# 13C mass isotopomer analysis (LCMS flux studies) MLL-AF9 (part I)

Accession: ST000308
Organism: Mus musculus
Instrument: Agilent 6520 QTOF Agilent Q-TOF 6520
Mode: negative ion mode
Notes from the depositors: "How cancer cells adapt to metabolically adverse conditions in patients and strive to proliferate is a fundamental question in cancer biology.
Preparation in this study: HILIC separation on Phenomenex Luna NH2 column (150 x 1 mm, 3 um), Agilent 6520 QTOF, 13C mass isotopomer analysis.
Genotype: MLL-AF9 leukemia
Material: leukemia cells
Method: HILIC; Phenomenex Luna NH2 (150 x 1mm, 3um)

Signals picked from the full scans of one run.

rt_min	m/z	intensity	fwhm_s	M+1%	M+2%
11.06	854.505	2.2e3	136	-	-
11.08	466.128	1.4e3	11	-	-
11.09	757.914	3.4e3	27	-	-
11.11	515.150	1.9e3	101	-	-
11.13	775.902	2.8e3	29	70	-
11.13	878.502	1.2e3	10	-	-
11.14	852.506	3.2e3	135	-	-
11.14	877.444	1.8e3	33	87	-
11.16	777.404	1.2e3	21	-	-
11.16	466.152	1.2e3	9	-	-
11.18	758.422	3.1e3	26	56	-
11.18	235.180	2.1e3	219	-	-
11.18	515.153	1.9e3	17	-	-
11.18	912.464	1.5e3	102	-	-
11.18	260.917	1.2e3	27	-	-
11.19	239.003	2.3e3	25	-	-
11.21	401.046	1.4e3	33	-	-
11.24	288.066	1.4e3	42	-	-
11.24	910.465	1.3e3	91	58	-
11.26	154.879	1.3e3	53	-	-
11.28	248.043	1.5e3	31	-	-
11.28	878.491	1.4e3	14	-	-
11.28	307.115	1.3e3	11	-	-
11.29	502.631	2.1e3	39	-	-
11.29	780.475	1.7e3	54	-	-
11.29	500.634	1.7e3	37	-	-
11.29	259.918	1.5e3	8	-	-
11.29	859.954	1.3e3	30	37	-
11.31	256.094	1.5e3	15	-	-
11.31	997.016	1.4e3	61	-	-
11.32	598.281	1.6e3	13	-	-
11.34	152.882	3.7e3	69	-	-
11.36	877.949	1.4e3	15	-	-
11.38	208.844	1.7e3	47	-	-
11.38	859.454	1.2e3	30	73	-
11.39	210.841	2.1e3	53	-	-
11.39	560.590	1.8e3	38	-	-
11.39	387.025	1.6e3	39	-	-
11.39	562.587	1.5e3	41	-	-
11.41	330.079	1.6e3	26	-	-
11.41	384.716	1.5e3	51	-	-
11.42	195.047	3.5e3	23	-	-
11.44	442.675	2.1e3	49	-	-
11.44	504.628	1.8e3	37	-	-
11.44	900.592	1.7e3	59	52	-
11.46	223.020	2.9e3	37	-	-
11.46	324.760	1.4e3	36	-	-
11.46	198.964	1.2e3	26	-	-
11.47	432.118	2.7e3	11	-	-
11.47	272.794	2.5e3	43	-	-
11.47	232.922	1.9e3	33	-	-
11.47	285.097	1.8e3	16	-	-
11.47	330.753	1.3e3	32	-	-
11.49	94.924	4.4e3	69	-	-
11.49	444.673	2.3e3	44	-	-
11.49	876.551	1.4e3	62	-	-
11.49	280.979	1.4e3	38	-	-
11.49	386.715	1.3e3	43	-	-
11.49	205.082	1.2e3	12	-	-
11.51	396.140	4.5e3	11	27	-
11.51	136.891	2.2e3	165	-	-
11.52	305.022	3.0e3	34	-	-
11.52	328.755	2.3e3	47	-	-
11.54	118.969	3.4e3	46	-	-
11.54	217.020	1.4e3	7	-	-
11.56	326.758	2.7e3	45	-	-
11.56	312.907	2.7e3	38	-	-
11.56	131.045	2.2e3	13	-	-
11.56	271.098	2.1e3	94	-	-
11.56	276.932	2.0e3	111	-	-
11.57	558.592	1.3e3	38	-	-
11.59	331.918	1.4e3	49	-	-
11.61	380.255	2.9e3	13	27	-
11.61	207.068	2.8e3	125	-	-
11.61	446.670	1.7e3	46	-	-
11.62	150.885	3.6e3	74	-	-
11.64	142.020	3.5e3	49	-	-
11.64	162.039	1.7e3	8	-	-
11.66	259.920	2.1e3	104	-	-
11.67	334.127	2.7e3	13	-	-
11.69	406.155	1.4e3	6	-	-
11.69	222.044	1.3e3	8	-	-
11.71	330.918	4.3e3	107	-	-
11.71	161.055	1.8e3	10	-	-
11.71	232.923	1.7e3	10	-	-
11.74	327.032	3.0e3	54	-	-
11.74	267.072	1.5e3	8	-	-
11.76	165.039	4.1e3	9	-	-
11.76	121.028	1.4e3	9	-	-
11.76	333.134	1.2e3	9	-	-
11.79	328.757	1.3e3	12	-	-
11.81	392.165	1.6e3	11	-	-
11.81	202.083	1.4e3	10	-	-
11.84	171.005	2.9e3	9	-	-
11.84	232.920	1.4e3	7	-	-
11.84	349.019	1.3e3	8	-	-
11.86	522.109	1.7e3	16	-	-
11.86	360.958	1.3e3	10	-	-
11.87	191.066	3.6e3	8	-	-
11.87	303.001	3.4e3	9	-	-
11.87	305.016	2.9e3	7	-	-
11.87	746.516	1.5e3	6	-	-
11.87	289.058	1.5e3	17	-	-
11.87	152.994	1.4e3	9	-	-
11.91	233.077	3.9e3	9	18	-
11.91	179.054	3.6e3	9	-	-
11.91	465.151	2.1e3	18	50	-
11.91	232.091	1.7e3	9	-	-
11.91	846.615	1.3e3	24	45	-
11.91	218.076	1.2e3	9	-	-
11.92	174.989	1.3e3	9	-	-
11.94	298.027	2.1e3	7	-	-
11.94	219.062	1.4e3	8	-	-
11.99	669.457	1.7e3	15	65	38
11.99	433.188	1.2e3	12	-	-
12.02	176.982	2.6e3	37	-	-
12.02	252.053	2.1e3	9	-	-
12.02	406.157	1.4e3	78	44	68
12.02	746.512	1.3e3	87	-	-
12.06	199.803	1.6e3	188	-	-
12.09	289.062	1.3e3	13	-	-
12.11	312.111	1.3e3	9	-	-
12.12	152.937	2.2e3	30	-	-
12.12	412.073	1.4e3	9	-	-
12.14	1066.323	2.0e3	16	47	49
12.16	411.124	2.4e3	10	-	-
12.16	87.008	1.2e3	10	-	-
12.17	445.137	1.4e3	17	-	-
12.17	293.175	1.2e3	56	-	-
12.19	248.043	1.7e3	61	-	-
12.19	378.238	1.2e3	12	-	-
12.21	445.133	1.4e3	21	-	-
12.22	328.059	3.7e3	8	-	-
12.22	217.011	1.7e3	12	-	-
12.24	177.024	1.2e3	11	-	-
12.26	329.087	1.4e3	11	-	-
12.29	749.530	1.3e3	91	-	-
12.32	260.919	1.9e3	76	-	-
12.34	210.931	2.4e3	34	-	-
12.34	522.110	1.9e3	67	-	-
12.34	276.049	1.4e3	38	-	-
12.34	336.897	1.3e3	53	-	-
12.36	312.907	3.3e3	67	-	-
12.36	332.915	2.1e3	108	-	-
12.36	507.204	2.0e3	10	-	-
12.36	261.055	1.7e3	109	-	-
12.36	369.239	1.2e3	84	-	-
12.37	257.923	2.8e3	119	-	-
12.39	465.141	2.2e3	10	-	-
12.41	452.166	1.7e3	10	-	-
12.41	613.392	1.2e3	13	39	-
12.42	399.051	2.2e3	63	-	-
12.42	314.904	1.9e3	98	-	-
12.44	465.120	2.2e3	8	-	-
12.44	324.090	2.1e3	12	-	-
12.44	617.237	1.6e3	46	-	-
12.44	780.475	1.5e3	68	-	-
12.44	330.081	1.2e3	10	-	-
12.47	289.062	1.9e3	21	-	-
12.47	798.532	1.2e3	43	-	-
12.49	261.131	1.3e3	19	-	-
12.49	306.071	1.2e3	10	-	-
12.51	288.059	5.2e3	11	-	-
12.52	195.809	2.6e3	207	-	-
12.54	137.034	1.6e3	7	-	-
12.54	330.079	1.6e3	32	-	-
12.54	585.360	1.4e3	14	44	-
12.56	445.136	1.5e3	21	-	-
12.56	271.096	1.5e3	24	-	-
12.57	821.571	3.3e3	158	-	-
12.57	271.155	2.3e3	183	-	-
12.57	195.036	2.1e3	29	-	-
12.62	423.092	1.4e3	53	-	-
12.62	260.919	1.3e3	24	-	-
12.64	306.075	1.6e3	9	-	-
12.64	285.098	1.4e3	99	-	-
12.64	445.129	1.4e3	16	-	-
12.67	177.024	1.3e3	28	-	-
12.69	162.838	3.1e3	91	-	-
12.69	529.169	1.9e3	22	36	-
12.72	124.014	5.1e3	8	-	-
12.72	274.139	3.5e3	12	-	-
12.72	233.922	1.2e3	24	-	-
12.74	197.806	2.7e3	220	-	-
12.76	347.089	1.8e3	73	-	-
12.76	248.044	1.3e3	15	-	-
12.76	772.500	1.2e3	20	-	-
12.77	391.286	1.4e3	66	-	-
12.82	345.089	3.7e3	88	-	-
12.82	231.062	2.4e3	24	-	-
12.82	640.278	2.2e3	164	-	-
12.84	209.079	2.4e3	26	-	-
12.84	233.060	1.3e3	11	-	-
12.86	154.945	4.5e3	68	-	-
12.86	327.029	3.1e3	30	-	-
12.86	388.130	2.1e3	48	-	-
12.86	195.811	2.0e3	15	-	-
12.86	304.064	1.8e3	29	-	-
12.86	326.034	1.5e3	35	-	-
12.87	174.105	3.3e3	25	-	-
